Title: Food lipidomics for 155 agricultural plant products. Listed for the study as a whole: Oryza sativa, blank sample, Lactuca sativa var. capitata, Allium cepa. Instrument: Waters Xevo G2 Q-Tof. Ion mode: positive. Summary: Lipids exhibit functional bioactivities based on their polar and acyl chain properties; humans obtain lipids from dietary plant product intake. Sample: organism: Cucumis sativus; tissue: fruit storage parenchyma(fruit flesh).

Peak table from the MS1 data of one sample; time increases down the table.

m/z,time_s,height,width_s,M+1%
726.641,442,3.7e2,2,-
747.652,442,3.7e2,3,-
149.931,442,1.2e3,25,-
427.379,442,6.1e2,15,-
392.288,442,5.6e2,3,-
909.757,442,3.8e2,2,-
671.462,442,3.7e2,4,-
1470.030,442,3.3e2,2,-
908.769,443,1.1e3,3,-
873.572,443,3.8e2,3,-
158.153,443,3.6e2,7,-
778.544,443,6.7e2,3,42
868.730,443,6.1e2,2,-
752.693,443,4.2e2,2,-
921.303,443,4.1e2,2,-
301.225,444,4.1e2,2,-
171.152,444,7.4e2,3,-
450.359,444,4.2e2,3,-
750.673,444,3.2e2,2,-
691.607,444,1.1e3,4,-
392.294,444,4.9e2,2,-
190.964,444,4.5e2,2,-
909.791,444,3.5e2,6,-
923.310,444,9.2e2,2,-
690.520,444,7.9e2,1,-
692.599,444,5.8e2,2,-
691.512,444,4.7e2,2,-
616.566,445,1.2e3,4,-
712.493,445,9.1e2,10,-
920.298,445,7.5e2,5,-
756.557,445,7.1e2,6,-
780.550,445,6.6e2,7,67
714.508,445,9.2e2,20,-
749.652,445,5.0e2,2,-
151.125,445,4.4e2,8,-
114.092,445,3.9e2,2,-
914.777,446,6.3e2,3,-
922.336,446,5.7e2,3,-
921.336,446,4.9e2,6,-
693.456,446,3.9e2,6,-
994.810,447,6.9e2,4,-
758.582,447,6.9e2,2,-
713.497,447,6.1e2,3,-
892.519,447,5.2e2,7,-
183.151,448,1.0e3,7,-
981.608,448,8.6e2,6,-
952.754,448,6.1e2,6,-
199.170,448,5.4e2,9,-
691.521,448,4.7e2,7,-
1006.785,448,4.6e2,7,-
949.787,449,9.4e2,8,-
871.547,449,9.0e2,6,-
1184.943,449,6.5e2,7,-
915.675,449,6.1e2,5,-
129.102,449,6.1e2,9,-
759.564,449,4.1e2,5,-
978.807,449,3.9e2,4,-
971.795,450,5.4e2,5,70
1467.039,450,4.7e2,7,-
279.156,451,5.5e2,4,-
156.141,452,4.7e2,8,-
778.706,452,3.8e2,10,44
778.542,452,3.7e2,7,-
859.682,453,4.5e2,3,-
782.550,453,3.6e2,6,-
338.339,453,3.3e2,5,-
757.566,453,3.3e2,9,-
916.797,454,1.0e3,5,-
171.148,454,6.9e2,18,-
756.545,454,5.6e2,4,-
715.501,454,4.9e2,3,-
710.460,454,4.8e2,9,-
732.640,454,3.7e2,1,-
409.382,454,6.9e2,5,-
746.682,454,6.6e2,2,44
733.671,454,5.4e2,1,-
795.493,454,5.4e2,3,-
856.755,454,5.2e2,2,-
870.618,454,4.6e2,5,-
142.124,454,4.3e2,3,-
732.671,454,3.7e2,2,-
190.958,454,1.1e3,12,-
746.672,454,8.4e2,2,-
392.287,454,5.8e2,2,-
279.160,454,4.5e2,3,-
757.536,454,3.5e2,3,-
170.152,454,3.4e2,9,-
767.679,454,3.4e2,2,-
707.647,454,3.2e2,2,-
918.763,454,1.1e3,3,-
884.779,454,5.7e2,3,-
793.508,454,4.9e2,4,-
713.506,454,3.2e2,7,-
923.791,455,7.9e2,3,-
935.793,455,3.8e2,2,-
884.760,455,9.2e2,2,-
712.480,455,8.3e2,2,-
754.699,455,7.3e2,2,-
768.705,455,5.3e2,1,-
207.161,455,4.9e2,7,-
156.137,455,4.4e2,4,-
716.492,455,3.4e2,2,-
151.122,455,4.9e2,2,-
691.507,455,4.1e2,5,-
219.168,455,3.4e2,2,-
183.147,455,9.1e2,9,-
301.214,455,6.1e2,5,-
708.637,455,5.2e2,3,-
149.024,456,9.0e2,3,-
714.495,456,8.3e2,1,-
919.769,456,4.6e2,1,-
871.585,456,1.1e3,3,63
766.684,456,7.0e2,5,-
427.367,456,5.9e2,2,-
167.033,456,5.3e2,12,-
885.785,456,3.2e2,3,-
766.696,456,8.8e2,7,72
183.144,456,4.4e2,2,-
808.748,456,3.3e2,3,-
778.552,457,3.3e2,2,-
750.647,457,3.2e2,3,-
758.569,457,6.7e2,4,59
715.513,457,4.0e2,5,-
716.525,457,7.1e2,1,-
756.558,457,5.1e2,5,-
710.484,457,5.0e2,1,-
871.574,457,1.1e3,4,-
128.107,457,9.6e2,19,-
870.750,457,6.0e2,3,-
207.162,457,5.1e2,2,-
199.174,457,3.8e2,4,-
754.693,458,7.4e2,5,65
111.090,458,5.4e2,3,-
893.746,458,6.1e2,1,-
689.494,458,4.5e2,2,-
427.378,458,5.8e2,12,-
780.542,458,3.8e2,2,-
188.958,459,1.1e3,16,-
690.501,459,9.7e2,2,-
114.093,459,4.8e2,4,-
151.128,459,4.3e2,2,-
708.649,459,3.3e2,2,-
707.672,459,3.3e2,3,-
170.129,459,1.3e3,30,-
712.493,459,8.6e2,2,71
1307.014,459,3.8e2,4,74
710.494,459,3.7e2,1,-
409.381,459,6.2e2,2,-
111.093,459,5.4e2,14,-
129.103,459,4.6e2,18,-
1306.989,460,4.6e2,5,-
716.524,460,3.8e2,11,-
792.707,460,6.0e2,6,63
392.296,460,5.9e2,4,-
890.662,460,4.7e2,8,-
956.810,460,3.9e2,5,97
710.468,460,3.8e2,9,-
926.760,460,3.7e2,11,-
998.841,461,1.3e3,5,-
883.755,461,1.2e3,5,-
183.153,461,4.6e2,12,-
695.466,461,4.3e2,8,-
970.823,461,3.9e2,4,-
851.716,461,3.7e2,6,-
279.163,461,3.6e2,5,-
694.606,462,1.3e3,6,31
899.690,462,1.1e3,8,-
690.513,462,1.0e3,5,-
188.960,462,9.4e2,15,-
969.805,462,5.4e2,6,-
870.634,462,5.1e2,6,-
952.786,462,4.4e2,7,-
982.812,463,7.7e2,6,37
155.117,463,6.3e2,12,-
925.808,463,5.4e2,9,-
125.109,463,3.9e2,9,-
951.829,463,3.5e2,9,-
1013.856,463,3.3e2,7,-
964.808,465,1.3e3,6,95
1024.857,465,8.6e2,8,74
884.736,465,5.1e2,8,-
901.700,465,5.1e2,6,-
899.817,465,3.8e2,8,-
780.704,467,1.0e3,10,-
966.791,467,4.9e2,6,-
142.124,467,4.2e2,11,-
995.339,468,1.1e3,3,-
858.770,468,5.7e2,5,-
859.753,468,3.9e2,6,-
899.788,468,5.8e2,8,-
921.749,469,1.2e3,4,-
690.504,469,1.1e3,13,-
149.025,469,8.3e2,12,-
111.095,469,5.8e2,9,-
139.123,469,5.5e2,16,-
819.731,469,5.3e2,6,-
780.551,469,4.7e2,19,37
884.766,469,4.6e2,6,84
963.796,469,3.7e2,5,-
1212.967,469,1.2e3,3,76
923.760,469,8.2e2,4,-
158.154,469,6.6e2,14,-
769.721,469,4.6e2,3,-
885.752,469,4.4e2,2,-
819.752,469,3.5e2,4,-
535.425,469,3.3e2,8,-
883.747,470,9.7e2,2,-
898.762,470,9.1e2,3,-
872.581,470,7.6e2,11,-
806.724,470,5.4e2,2,-
924.806,470,5.1e2,3,-
392.286,470,4.8e2,8,-
847.750,470,4.2e2,3,-
860.769,470,4.1e2,2,-
818.715,470,1.2e3,8,-
962.824,470,8.8e2,4,-
908.744,470,5.9e2,2,-
691.512,470,4.2e2,6,-
961.796,470,4.1e2,7,-
863.702,470,4.1e2,4,-
710.482,470,3.4e2,12,-
748.677,470,6.5e2,2,56
207.158,470,4.6e2,8,-
820.730,470,4.4e2,2,-
689.501,470,4.4e2,3,-
822.741,470,4.2e2,6,-
925.726,470,3.8e2,2,-
712.487,471,8.8e2,15,38
796.729,471,5.1e2,2,-
392.291,471,3.3e2,11,-
871.582,471,8.9e2,21,-
671.460,471,5.9e2,2,-
279.159,471,5.3e2,2,-
943.807,471,4.7e2,3,-
797.527,471,4.2e2,5,-
772.604,471,3.4e2,4,-
450.357,472,4.1e2,12,-
427.376,472,3.7e2,5,-
809.710,472,1.3e3,7,-
644.597,472,1.2e3,5,40
807.689,472,1.0e3,5,-
780.658,472,5.6e2,3,-
749.623,473,1.3e3,6,-
771.605,473,1.1e3,3,-
806.718,473,1.0e3,4,-
796.694,473,5.0e2,3,-
885.790,473,3.3e2,5,-
780.684,474,7.4e2,3,-
845.729,474,6.5e2,5,-
756.552,474,5.7e2,6,46
190.958,474,9.3e2,5,-
810.742,474,6.4e2,6,-
149.028,474,4.7e2,8,-
708.653,475,4.8e2,3,-
710.473,475,3.8e2,10,-
688.490,475,1.1e3,10,-
279.156,475,6.0e2,3,-
171.148,476,6.5e2,12,-
118.085,476,3.3e2,5,-
877.733,477,1.2e3,5,-
926.827,477,7.9e2,8,-
928.800,477,5.1e2,7,-
713.497,477,3.7e2,8,-
949.791,477,5.2e2,7,-
953.828,477,3.2e2,12,-
1001.869,478,8.6e2,6,-
958.814,478,5.8e2,6,-
427.381,478,5.2e2,7,-
279.162,478,4.7e2,8,-
199.168,478,4.3e2,11,-
796.745,478,3.4e2,5,-
1026.865,479,4.8e2,9,-
689.504,479,3.7e2,9,-
952.834,479,3.3e2,7,-
795.732,481,1.0e3,6,-
1012.840,481,6.7e2,6,-
966.806,481,5.1e2,7,-
183.149,482,7.4e2,7,-
902.732,482,7.3e2,5,-
1013.861,482,4.9e2,5,-
832.732,482,1.2e3,7,67
901.724,482,7.1e2,8,-
693.447,482,3.8e2,8,-
925.819,483,6.9e2,8,-
901.739,483,6.4e2,6,-
783.740,483,8.1e2,10,-
836.769,484,8.5e2,2,-
1131.309,484,8.4e2,2,37
536.439,484,7.2e2,4,-
834.742,484,4.0e2,2,-
128.107,484,1.2e3,8,-
190.958,484,9.3e2,4,-
900.794,484,9.0e2,4,-
713.483,484,5.5e2,6,-
901.812,484,4.7e2,5,-
795.747,484,4.0e2,1,-
716.516,484,4.0e2,5,-
756.560,484,7.0e2,11,-
1131.333,484,4.6e2,3,-
796.751,484,4.1e2,3,-
810.750,484,4.0e2,1,-
1130.347,484,3.8e2,3,-
809.730,484,3.8e2,2,-
450.365,484,3.5e2,4,-
696.462,484,3.3e2,7,-
849.768,485,5.3e2,3,-
301.217,485,5.1e2,5,-
823.754,485,4.5e2,5,-
142.123,485,4.0e2,5,-
207.160,485,3.7e2,10,-
940.813,485,1.1e3,6,-
1129.311,485,9.1e2,4,-
710.478,485,6.0e2,3,-
901.756,485,4.2e2,3,-
158.155,485,3.9e2,11,-
872.592,485,3.6e2,4,-
427.374,485,4.3e2,6,-
917.694,486,6.4e2,3,48
824.780,486,5.4e2,4,-
825.684,486,4.3e2,5,-
1012.855,487,1.0e3,4,52
910.785,487,6.3e2,4,-
936.798,487,3.5e2,3,-
966.828,487,6.9e2,5,-
862.762,487,5.6e2,5,-
778.530,487,4.7e2,12,-
783.706,487,4.3e2,3,-
922.802,488,1.3e3,2,-
155.116,488,6.5e2,6,-
125.110,488,6.0e2,3,-
773.520,488,5.1e2,3,-
723.676,488,4.1e2,2,-
1012.907,488,3.9e2,5,-
925.809,488,1.1e3,2,-
850.776,488,6.6e2,4,-
902.742,488,6.0e2,5,-
862.776,488,5.2e2,4,-
796.724,488,4.5e2,5,-
658.596,488,3.4e2,3,-
963.805,489,6.0e2,4,-
392.289,489,4.5e2,2,-
338.337,489,3.7e2,11,-
156.135,489,3.5e2,4,-
824.761,489,6.4e2,2,-
129.102,489,4.9e2,4,-
691.518,489,4.2e2,14,-
724.665,489,8.9e2,2,-
712.496,489,8.0e2,8,-
714.512,489,6.4e2,4,-
689.500,489,6.1e2,3,-
114.092,489,5.9e2,19,-
198.164,489,4.2e2,2,-
1068.351,490,8.4e2,3,-
1069.369,490,8.0e2,2,-
658.618,490,6.7e2,4,-
756.544,490,4.0e2,5,-
710.489,490,3.5e2,7,-
939.828,490,1.0e3,1,-
1070.358,490,6.4e2,5,-
684.673,490,3.7e2,4,-
912.808,490,3.6e2,5,-
835.754,490,3.4e2,1,-
820.729,490,1.2e3,2,-
1240.991,490,8.4e2,5,99
724.699,490,6.5e2,3,-
695.484,490,4.1e2,2,-
784.733,490,3.9e2,2,-
780.568,490,7.5e2,1,-
1071.350,490,6.9e2,4,-
111.092,490,6.6e2,5,-
725.701,490,5.9e2,2,-
177.163,490,4.6e2,2,-
199.170,490,4.3e2,6,-
410.387,490,4.1e2,2,-
575.504,490,3.4e2,3,-
773.525,491,1.2e3,2,-
183.149,491,7.5e2,14,-
1027.867,491,4.4e2,3,-
695.466,491,3.8e2,10,-
851.793,491,3.8e2,1,-
693.448,491,3.5e2,2,-
427.368,491,3.4e2,3,-
771.519,491,9.9e2,5,-
871.568,491,8.4e2,11,-
1069.323,491,4.3e2,4,-
658.608,491,8.3e2,3,-
708.667,491,8.0e2,7,54
963.838,491,7.2e2,8,-
926.820,491,5.9e2,7,-
868.689,491,3.5e2,3,-
885.784,492,9.2e2,4,-
851.712,492,8.6e2,5,-
125.108,492,6.4e2,22,-
758.567,492,5.3e2,5,-
850.792,492,9.7e2,3,-
902.770,492,8.9e2,4,57
171.147,492,6.5e2,6,-
861.773,492,5.8e2,7,-
976.868,492,4.1e2,2,-
338.345,492,3.5e2,5,-
